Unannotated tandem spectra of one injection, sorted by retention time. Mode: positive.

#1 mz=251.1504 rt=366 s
(119.0867, 1760)
(121.0638, 1760)
(131.0854, 1669)
(133.1009, 1677)
(135.0801, 1532)
(145.1015, 3933)
(147.0823, 1349)
(149.0959, 3818)
(155.0881, 1517)
(158.0744, 2333)
(159.0784, 2286)
(160.0863, 3269)
(161.0950, 5474)
(173.0962, 10000)
(174.1001, 2096)
(175.1119, 5913)
(177.0915, 2432)
(187.1107, 1882)

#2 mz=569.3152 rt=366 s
(161.0961, 958)
(173.0951, 2688)
(175.1118, 1283)
(177.0921, 901)
(215.1429, 4509)
(216.1471, 637)
(233.1537, 3425)
(234.1575, 660)
(251.1643, 10000)
(252.1673, 1588)
(267.1582, 723)

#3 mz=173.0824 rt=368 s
(91.0541, 1092)
(105.0687, 1580)
(115.0532, 1705)
(117.0689, 1489)
(119.0884, 867)
(128.0611, 1436)
(129.0661, 2915)
(130.0787, 984)
(131.0780, 731)
(135.0754, 830)
(142.0771, 1263)
(145.0705, 1209)
(145.0999, 2671)
(155.0838, 1598)
(157.0635, 1814)
(158.0729, 10000)
(159.0747, 1029)
(160.0893, 1282)

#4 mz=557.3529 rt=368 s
(163.1130, 573)
(173.0948, 1342)
(175.1134, 1194)
(201.1640, 888)
(215.1399, 1383)
(217.1576, 1907)
(219.1711, 2455)
(220.1708, 548)
(233.1548, 1387)
(235.1700, 2004)
(236.1695, 961)
(237.1842, 2544)
(251.1661, 5728)
(252.1674, 745)
(253.1773, 781)
(255.1961, 10000)
(256.1986, 1567)
(285.1695, 679)

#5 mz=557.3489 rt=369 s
(149.0957, 600)
(173.0950, 1378)
(175.1142, 929)
(201.1682, 698)
(215.1410, 1471)
(217.1568, 1658)
(219.1738, 2427)
(233.1552, 1844)
(235.1701, 3706)
(236.1721, 925)
(237.1872, 2515)
(251.1633, 4814)
(252.1677, 853)
(253.1779, 1235)
(255.1963, 10000)
(256.1979, 1466)
(267.1605, 769)
(285.1700, 814)

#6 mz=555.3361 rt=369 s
(147.1155, 1084)
(167.1091, 1049)
(173.0957, 1558)
(175.1125, 2642)
(189.1642, 1096)
(215.1430, 2299)
(217.1584, 4893)
(219.1783, 1464)
(233.1540, 2908)
(235.1687, 5249)
(236.1750, 1333)
(237.1843, 2666)
(251.1646, 6768)
(253.1795, 2808)
(255.1951, 10000)
(256.1968, 1487)
(267.1559, 1173)
(285.1672, 983)

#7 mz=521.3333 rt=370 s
(121.0999, 718)
(123.1153, 682)
(149.0948, 2191)
(161.0990, 882)
(161.1404, 691)
(167.1068, 1036)
(175.1436, 764)
(177.0534, 2155)
(177.0873, 1218)
(201.1617, 1946)
(215.1461, 1918)
(219.1003, 973)
(219.1738, 10000)
(220.1772, 2146)
(233.1523, 1172)
(251.1662, 3464)
(252.1698, 845)
(311.1524, 791)

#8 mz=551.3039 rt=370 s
(69.0669, 485)
(145.0273, 473)
(161.0955, 473)
(173.1001, 983)
(175.1053, 535)
(177.0539, 10000)
(178.0588, 1071)
(195.0626, 435)
(215.1410, 1344)
(233.1563, 2876)
(251.1624, 1643)
(267.1533, 1095)
(269.1708, 622)
(303.0512, 1064)
(304.0495, 560)
(311.1691, 554)
(321.0939, 672)
(339.1059, 2065)

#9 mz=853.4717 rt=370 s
(167.1047, 432)
(210.1140, 419)
(215.1491, 457)
(233.1518, 1960)
(234.1507, 546)
(251.1647, 10000)
(252.1643, 1123)
(253.1694, 501)
(267.1573, 3059)
(268.1606, 628)
(285.1700, 9468)
(286.1723, 1276)
(551.3229, 1187)
(552.3412, 609)
(569.3347, 7153)
(570.3355, 2551)

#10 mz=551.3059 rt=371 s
(145.0256, 577)
(149.0971, 461)
(173.1043, 475)
(175.1081, 583)
(177.0553, 10000)
(178.0582, 1445)
(195.0718, 577)
(215.1437, 1899)
(231.1290, 509)
(233.1540, 3345)
(250.1735, 516)
(251.1628, 2130)
(252.1585, 502)
(267.1626, 970)
(269.1656, 583)
(303.0500, 516)
(321.1096, 563)
(339.1062, 2042)

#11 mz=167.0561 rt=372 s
(77.0371, 1139)
(79.0531, 1515)
(81.0335, 10000)
(81.0684, 1317)
(91.0508, 1661)
(93.0690, 2028)
(110.0399, 616)
(111.0434, 522)
(111.0712, 616)
(121.0666, 1149)
(125.0579, 982)
(149.0583, 753)

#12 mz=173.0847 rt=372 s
(79.0558, 550)
(91.0520, 1799)
(105.0696, 1428)
(115.0537, 2412)
(117.0685, 963)
(119.0840, 1292)
(128.0612, 1609)
(129.0688, 3345)
(130.0779, 2063)
(131.0773, 614)
(145.0660, 1503)
(145.1017, 1238)
(153.0875, 603)
(155.0848, 2244)
(157.0676, 836)
(158.0733, 10000)
(159.0762, 931)
(160.0909, 900)

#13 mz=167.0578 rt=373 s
(77.0386, 1884)
(79.0534, 712)
(81.0335, 10000)
(82.0360, 721)
(83.0503, 771)
(91.0582, 1112)
(93.0689, 902)
(105.0714, 662)
(107.0436, 591)
(109.0238, 651)
(110.0431, 541)
(121.0610, 1032)
(149.0571, 531)
(152.1228, 641)

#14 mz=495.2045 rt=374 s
(81.0700, 1726)
(85.0252, 688)
(93.0711, 1088)
(121.0611, 1407)
(149.0593, 4292)
(149.0939, 10000)
(149.1605, 629)
(150.0970, 828)
(167.0689, 3801)
(167.1078, 3862)
(231.1194, 629)
(293.1374, 1606)
(294.1375, 1058)
(311.1517, 2395)
(312.1585, 729)
(317.0639, 2625)
(318.0720, 2056)
(329.1710, 938)

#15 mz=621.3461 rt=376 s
(175.1113, 2048)
(205.1592, 553)
(215.1422, 3828)
(216.1470, 624)
(233.1536, 10000)
(234.1552, 1699)
(251.1657, 407)
(275.1634, 1082)
(293.1729, 1069)
(311.1874, 1417)

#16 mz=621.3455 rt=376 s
(175.1117, 2175)
(205.1579, 504)
(215.1421, 4055)
(216.1460, 595)
(233.1537, 10000)
(234.1566, 1694)
(251.1624, 496)
(275.1622, 1014)
(293.1735, 852)
(311.1864, 1289)

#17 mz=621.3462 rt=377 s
(175.1115, 2408)
(205.1591, 561)
(215.1432, 3857)
(216.1468, 603)
(233.1534, 10000)
(234.1572, 1589)
(251.1640, 421)
(275.1641, 1102)
(293.1743, 1037)
(311.1846, 1460)

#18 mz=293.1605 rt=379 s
(107.0874, 2642)
(109.0660, 1681)
(121.1004, 1713)
(131.0830, 1501)
(133.1033, 2389)
(135.0818, 4238)
(145.1024, 2146)
(147.1106, 1987)
(149.1022, 1998)
(157.1010, 1384)
(159.0799, 1406)
(159.1181, 1384)
(173.0982, 6724)
(174.1003, 1375)
(175.1107, 4905)
(187.1551, 2019)
(215.1418, 10000)
(233.1513, 2368)

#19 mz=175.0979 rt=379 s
(89.0407, 805)
(91.0525, 1857)
(105.0698, 1663)
(115.0568, 1287)
(117.0711, 823)
(119.0834, 1081)
(128.0592, 811)
(129.0698, 1746)
(130.0724, 811)
(131.0820, 799)
(141.0685, 5381)
(142.0790, 10000)
(143.0813, 1646)
(145.0628, 2832)
(157.0998, 1892)
(158.0702, 1034)
(159.0779, 958)
(160.0871, 1938)

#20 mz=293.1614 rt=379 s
(105.0681, 1418)
(107.0868, 2158)
(109.0633, 2600)
(119.0878, 1360)
(121.0992, 2217)
(131.0858, 1469)
(133.0995, 1921)
(135.0802, 3950)
(145.1002, 2837)
(147.1171, 2246)
(157.1022, 1823)
(159.0805, 2108)
(161.0941, 1566)
(173.0975, 8110)
(175.1123, 4827)
(187.1481, 2532)
(215.1395, 10000)
(216.1460, 1783)

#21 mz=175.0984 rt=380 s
(89.0379, 1188)
(91.0551, 1350)
(105.0682, 1818)
(115.0527, 1127)
(117.0687, 965)
(119.0864, 1199)
(121.0614, 663)
(128.0605, 820)
(129.0700, 1656)
(141.0692, 4641)
(142.0773, 10000)
(143.0822, 1433)
(145.0634, 2336)
(146.0727, 859)
(155.0813, 825)
(157.1032, 1210)
(159.0771, 937)
(160.0881, 1567)

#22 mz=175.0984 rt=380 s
(79.0541, 908)
(91.0539, 1830)
(105.0692, 2556)
(115.0557, 1265)
(116.0619, 745)
(117.0312, 772)
(119.0847, 1333)
(129.0681, 1658)
(131.0483, 718)
(131.0812, 637)
(141.0709, 3337)
(142.0779, 10000)
(143.0830, 1567)
(145.0649, 2578)
(157.1009, 1721)
(158.0735, 764)
(159.0754, 1057)
(160.0872, 1725)

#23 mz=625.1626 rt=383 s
(71.0486, 529)
(85.0281, 823)
(129.0543, 1052)
(147.0668, 596)
(163.0398, 420)
(175.1116, 447)
(215.1405, 788)
(216.1441, 559)
(233.1518, 1346)
(234.1585, 883)
(235.1605, 551)
(317.0655, 10000)
(318.0699, 2151)

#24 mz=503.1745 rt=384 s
(85.0281, 3450)
(137.0600, 10000)
(149.0889, 1048)
(161.0623, 1716)
(163.0755, 2162)
(175.0781, 6382)
(187.0820, 983)
(195.1381, 3738)
(215.1469, 983)
(233.1532, 1967)
(279.1010, 3469)
(291.0994, 1976)
(292.1062, 1085)
(311.1330, 2690)
(311.1989, 900)
(312.1230, 1030)
(323.1250, 3589)
(324.1262, 872)

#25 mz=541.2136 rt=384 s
(81.0711, 1047)
(93.0786, 523)
(121.1013, 570)
(127.0454, 654)
(139.1100, 720)
(149.0603, 673)
(149.0956, 10000)
(150.0974, 767)
(167.1049, 6372)
(173.1064, 551)
(175.1117, 570)
(177.0549, 1664)
(195.0641, 701)
(293.1331, 1552)
(294.1499, 878)
(311.1539, 4458)
(329.1552, 2690)
(330.1628, 645)

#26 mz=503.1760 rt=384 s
(85.0284, 1344)
(137.0592, 10000)
(161.0606, 1954)
(163.0738, 1577)
(175.0749, 5923)
(176.0747, 859)
(187.0762, 848)
(195.1363, 3530)
(199.0781, 1512)
(215.1493, 1015)
(233.1539, 1582)
(251.1030, 1210)
(279.0988, 1674)
(280.1043, 950)
(291.1049, 1760)
(292.1086, 783)
(311.1300, 3958)
(323.1263, 3408)

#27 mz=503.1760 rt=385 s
(85.0272, 2440)
(127.0388, 1093)
(137.0594, 10000)
(138.0639, 864)
(161.0584, 1691)
(163.0769, 760)
(175.0761, 4885)
(176.0784, 746)
(195.1389, 830)
(199.0754, 1566)
(251.1006, 776)
(279.1008, 1570)
(291.1012, 1526)
(292.1094, 834)
(311.1277, 3740)
(312.1275, 1089)
(323.1328, 1986)
(324.1344, 1052)

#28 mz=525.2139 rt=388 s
(93.0784, 753)
(99.0444, 506)
(121.0996, 536)
(127.0479, 619)
(145.0497, 939)
(149.0952, 10000)
(150.1012, 1960)
(167.1066, 4148)
(178.0896, 506)
(179.0762, 1682)
(197.0831, 1321)
(199.1087, 526)
(293.1383, 2590)
(303.0827, 568)
(311.1441, 3860)
(312.1487, 784)
(329.1661, 568)
(329.2071, 547)

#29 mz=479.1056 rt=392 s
(85.0278, 1183)
(97.0293, 422)
(99.0443, 438)
(127.0436, 435)
(145.0491, 413)
(317.0649, 10000)
(318.0672, 1626)
(319.0742, 420)

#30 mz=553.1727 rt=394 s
(145.0257, 463)
(177.0547, 10000)
(178.0581, 1117)
(179.0711, 671)
(197.0881, 414)
(321.0990, 925)
(339.1065, 1700)

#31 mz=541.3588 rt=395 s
(85.0676, 1304)
(167.1049, 959)
(179.1028, 467)
(217.1587, 1664)
(235.1704, 4490)
(236.1795, 959)
(253.1790, 10000)
(254.1841, 1975)
(255.1867, 456)
(271.1855, 2194)
(272.1909, 407)

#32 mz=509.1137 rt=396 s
(69.0403, 511)
(85.0298, 1083)
(109.0293, 402)
(145.0515, 522)
(149.0936, 1155)
(151.0390, 418)
(347.0785, 10000)
(348.0854, 1821)

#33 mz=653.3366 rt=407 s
(145.1003, 789)
(149.0967, 1030)
(157.1030, 1044)
(173.0907, 1592)
(175.1119, 2316)
(189.1261, 1680)
(191.1036, 2549)
(215.1462, 2103)
(231.1423, 1278)
(232.1431, 4536)
(233.1508, 1520)
(249.1468, 10000)
(250.1523, 2235)
(267.1587, 1797)
(275.1658, 2220)
(276.1676, 745)
(309.1675, 4939)
(310.1769, 709)

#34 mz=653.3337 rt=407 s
(95.0849, 750)
(145.1033, 1241)
(149.0962, 1094)
(157.0996, 2192)
(173.0938, 1199)
(175.1125, 1896)
(189.1245, 1666)
(191.1080, 2311)
(215.1413, 2173)
(216.1397, 840)
(232.1437, 5649)
(233.1528, 1313)
(249.1483, 10000)
(250.1496, 1934)
(267.1568, 2225)
(275.1651, 1829)
(309.1721, 3457)
(310.1720, 1294)

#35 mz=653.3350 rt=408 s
(133.0980, 641)
(145.1004, 765)
(149.0945, 925)
(157.1016, 1969)
(173.0972, 822)
(175.1131, 1722)
(189.1267, 1488)
(191.1070, 3157)
(215.1419, 2830)
(231.1421, 1024)
(232.1459, 5054)
(233.1488, 2043)
(249.1486, 10000)
(250.1490, 2377)
(267.1570, 1653)
(275.1629, 2064)
(309.1702, 5220)
(310.1721, 1069)

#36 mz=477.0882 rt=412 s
(167.1143, 683)
(177.0560, 423)
(185.1147, 545)
(208.1716, 464)
(293.1696, 504)
(301.0699, 10000)
(301.1500, 634)
(302.0751, 1919)
(303.0947, 536)
(317.0651, 1049)

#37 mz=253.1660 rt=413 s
(81.0689, 1155)
(83.0479, 1214)
(93.0692, 1159)
(95.0829, 1465)
(105.0702, 1588)
(107.0853, 1748)
(109.1035, 995)
(119.0844, 3108)
(121.0658, 1593)
(133.1013, 4131)
(135.0800, 6328)
(147.0773, 1155)
(157.0985, 1488)
(161.0963, 10000)
(162.0982, 1328)
(175.1099, 1365)
(175.1452, 1146)
(177.1279, 2291)

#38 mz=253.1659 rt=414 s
(69.0331, 880)
(83.0488, 1570)
(91.0537, 855)
(93.0686, 1305)
(95.0845, 814)
(105.0679, 1146)
(107.0860, 1837)
(119.0853, 3508)
(121.0646, 2450)
(133.1008, 3167)
(135.0802, 5210)
(147.0811, 1105)
(157.1002, 833)
(161.0957, 10000)
(162.0984, 1333)
(175.1138, 1420)
(175.1453, 1583)
(177.1272, 2062)

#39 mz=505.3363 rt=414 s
(133.1018, 714)
(135.0799, 560)
(161.0964, 1296)
(177.1273, 1396)
(217.1585, 6162)
(218.1604, 981)
(235.1702, 778)
(253.1795, 10000)
(254.1834, 1805)
(331.0791, 2382)

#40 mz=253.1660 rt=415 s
(69.0330, 861)
(69.0693, 655)
(83.0488, 1311)
(93.0692, 1033)
(95.0850, 593)
(105.0699, 959)
(107.0860, 1494)
(119.0852, 3840)
(121.0647, 1862)
(133.1008, 3071)
(135.0806, 5073)
(147.0804, 1223)
(159.1169, 771)
(161.0954, 10000)
(162.0988, 1113)
(175.1106, 1447)
(175.1461, 1298)
(177.1272, 2096)

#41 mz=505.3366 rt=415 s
(133.1021, 768)
(135.0800, 651)
(161.0956, 1492)
(177.1274, 1176)
(217.1585, 5874)
(218.1614, 1032)
(235.1685, 813)
(253.1795, 10000)
(254.1839, 1700)
(331.0801, 1210)

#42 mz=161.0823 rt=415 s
(77.0389, 978)
(79.0533, 892)
(89.0617, 997)
(91.0556, 3960)
(103.0546, 1544)
(105.0708, 10000)
(107.0464, 988)
(115.0556, 1093)
(117.0695, 1985)
(119.0817, 1276)
(121.0631, 7749)
(128.0604, 2905)
(129.0683, 1831)
(131.0479, 6108)
(132.0543, 1458)
(133.1013, 2023)
(145.0693, 4543)
(146.0733, 9604)

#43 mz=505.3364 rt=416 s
(133.1015, 801)
(135.0795, 662)
(161.0958, 1376)
(177.1275, 1178)
(217.1585, 6416)
(218.1613, 1046)
(235.1693, 803)
(253.1793, 10000)
(254.1826, 1665)
(331.0811, 640)

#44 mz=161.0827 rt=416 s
(77.0378, 1359)
(79.0521, 1586)
(91.0541, 3247)
(93.0700, 912)
(103.0549, 1353)
(105.0697, 10000)
(106.0724, 1121)
(115.0526, 1019)
(117.0669, 1478)
(119.0858, 918)
(121.0661, 7241)
(128.0628, 2045)
(131.0495, 4512)
(132.0526, 1198)
(133.1012, 1495)
(145.0641, 5264)
(146.0723, 7812)
(147.0778, 1198)

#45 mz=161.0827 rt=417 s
(77.0383, 1935)
(79.0519, 930)
(91.0553, 3428)
(93.0704, 1346)
(105.0707, 9756)
(107.0485, 1016)
(115.0545, 1714)
(117.0711, 1768)
(121.0648, 8501)
(122.0691, 1092)
(128.0605, 2920)
(129.0685, 1476)
(131.0491, 4795)
(131.0849, 1367)
(132.0559, 1654)
(133.1020, 1995)
(145.0647, 3491)
(146.0720, 10000)

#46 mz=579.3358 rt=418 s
(161.0957, 793)
(175.1120, 842)
(177.1285, 728)
(215.1418, 1191)
(217.1577, 4470)
(218.1632, 569)
(233.1514, 424)
(235.1694, 682)
(253.1787, 10000)
(254.1833, 1271)
(309.1693, 549)

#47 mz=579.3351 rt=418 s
(133.1010, 466)
(161.0970, 852)
(175.1100, 866)
(177.1278, 704)
(215.1447, 1110)
(217.1598, 4290)
(218.1649, 684)
(233.1540, 452)
(235.1672, 594)
(253.1799, 10000)
(254.1835, 1694)
(309.1738, 640)

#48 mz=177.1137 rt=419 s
(67.0531, 2174)
(69.0337, 3398)
(77.0380, 2786)
(79.0554, 2622)
(81.0693, 3699)
(91.0539, 6777)
(93.0696, 10000)
(105.0688, 4949)
(109.0640, 1946)
(119.0862, 3433)
(121.0658, 6157)
(123.0834, 2529)
(129.0681, 1844)
(131.0833, 2976)
(135.0792, 2585)
(142.0769, 2629)
(144.0926, 2000)
(159.1181, 2073)

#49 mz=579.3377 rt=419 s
(133.1016, 553)
(135.0796, 489)
(161.0968, 1085)
(175.1127, 646)
(177.1274, 799)
(215.1426, 1188)
(217.1586, 4045)
(218.1653, 712)
(233.1533, 459)
(235.1674, 773)
(253.1795, 10000)
(254.1848, 1560)
(309.1692, 665)

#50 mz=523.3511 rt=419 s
(107.0856, 591)
(111.0784, 553)
(119.0857, 908)
(133.0999, 746)
(135.0812, 634)
(145.0998, 564)
(147.1157, 553)
(161.1309, 548)
(175.1143, 1692)
(189.1642, 2218)
(199.1460, 4758)
(200.1578, 940)
(217.1582, 10000)
(218.1627, 2539)
(235.1709, 4570)
(236.1720, 908)
(253.1791, 7847)
(254.1805, 1777)

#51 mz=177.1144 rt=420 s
(69.0332, 4751)
(69.0690, 2189)
(77.0378, 3596)
(79.0530, 2866)
(81.0695, 3213)
(91.0543, 8389)
(93.0698, 10000)
(105.0700, 3130)
(107.0852, 2290)
(109.0625, 3638)
(119.0858, 3303)
(121.0633, 7104)
(123.0811, 2756)
(129.0684, 2411)
(131.0857, 3628)
(135.0803, 2208)
(145.0610, 2006)
(159.1159, 2441)

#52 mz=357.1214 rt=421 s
(93.0836, 408)
(137.0592, 10000)
(138.0623, 1236)
(143.0510, 461)
(151.0382, 1405)
(205.0824, 606)
(327.1270, 676)

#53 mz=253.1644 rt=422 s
(69.0330, 740)
(83.0487, 1367)
(91.0541, 649)
(93.0702, 991)
(105.0697, 1011)
(107.0854, 1626)
(119.0860, 3774)
(121.0646, 2124)
(133.1008, 3389)
(135.0804, 4656)
(147.0803, 1143)
(157.1012, 744)
(159.1154, 648)
(161.0963, 10000)
(162.0992, 1167)
(175.1120, 1254)
(175.1469, 1298)
(177.1272, 2131)

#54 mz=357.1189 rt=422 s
(137.0598, 10000)
(138.0642, 1097)
(151.0423, 1664)
(205.0924, 408)
(327.1206, 641)

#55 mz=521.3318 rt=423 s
(123.1195, 945)
(145.0372, 801)
(149.0954, 1069)
(163.0471, 812)
(175.1082, 1007)
(177.0541, 740)
(177.1279, 997)
(189.1563, 720)
(199.1463, 1974)
(209.1531, 3320)
(217.1571, 6494)
(218.1573, 1562)
(235.1678, 3557)
(253.1789, 10000)
(254.1778, 1881)
(269.1713, 6123)
(270.1861, 1407)
(459.3168, 760)

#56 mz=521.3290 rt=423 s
(133.1044, 974)
(135.0774, 952)
(149.0947, 986)
(161.0954, 2039)
(163.0386, 2026)
(176.1309, 695)
(189.1662, 1097)
(199.1492, 974)
(209.1547, 2957)
(217.1585, 8643)
(218.1597, 1221)
(235.1671, 2957)
(251.1566, 1266)
(253.1820, 10000)
(254.1772, 2542)
(269.1759, 7256)
(270.1781, 1053)
(277.7673, 739)

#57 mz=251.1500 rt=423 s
(59.0492, 668)
(69.0332, 728)
(83.0482, 1504)
(91.0533, 723)
(93.0689, 1343)
(105.0704, 995)
(107.0845, 1776)
(119.0852, 3997)
(121.0648, 2080)
(133.1010, 3098)
(135.0803, 4915)
(147.0800, 1067)
(157.1019, 939)
(159.1168, 845)
(161.0962, 10000)
(175.1112, 1423)
(175.1472, 1281)
(177.1264, 2471)

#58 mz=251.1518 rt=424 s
(69.0325, 771)
(81.0701, 698)
(83.0484, 1225)
(91.0529, 755)
(93.0695, 1220)
(105.0705, 984)
(107.0862, 1724)
(119.0858, 3235)
(121.0645, 2123)
(133.1015, 3215)
(135.0804, 5078)
(147.0795, 1159)
(157.1019, 682)
(159.1175, 676)
(161.0953, 10000)
(175.1128, 1299)
(175.1461, 1357)
(177.1267, 2157)

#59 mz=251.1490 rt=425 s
(69.0324, 1150)
(83.0483, 1791)
(91.0534, 923)
(93.0695, 1322)
(105.0711, 1225)
(107.0846, 1860)
(119.0854, 4565)
(121.0643, 2656)
(133.1014, 3643)
(135.0809, 5239)
(147.0794, 1037)
(157.0997, 837)
(159.1162, 850)
(161.0960, 10000)
(175.1125, 1494)
(175.1449, 1504)
(177.1276, 2463)
(217.1560, 897)

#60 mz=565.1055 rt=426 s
(85.0305, 757)
(105.0184, 687)
(109.0286, 828)
(127.0405, 1664)
(145.0537, 704)
(149.1294, 519)
(159.0274, 889)
(159.0670, 467)
(163.0596, 484)
(175.1123, 625)
(233.1562, 546)
(313.0372, 431)
(317.0648, 10000)
(318.0658, 2404)

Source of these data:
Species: Eremophila scoparia
Instrument: micrOTOF-Q II
Phylogenetic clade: h3
Material: leaf extract
Setting: eremean
Project: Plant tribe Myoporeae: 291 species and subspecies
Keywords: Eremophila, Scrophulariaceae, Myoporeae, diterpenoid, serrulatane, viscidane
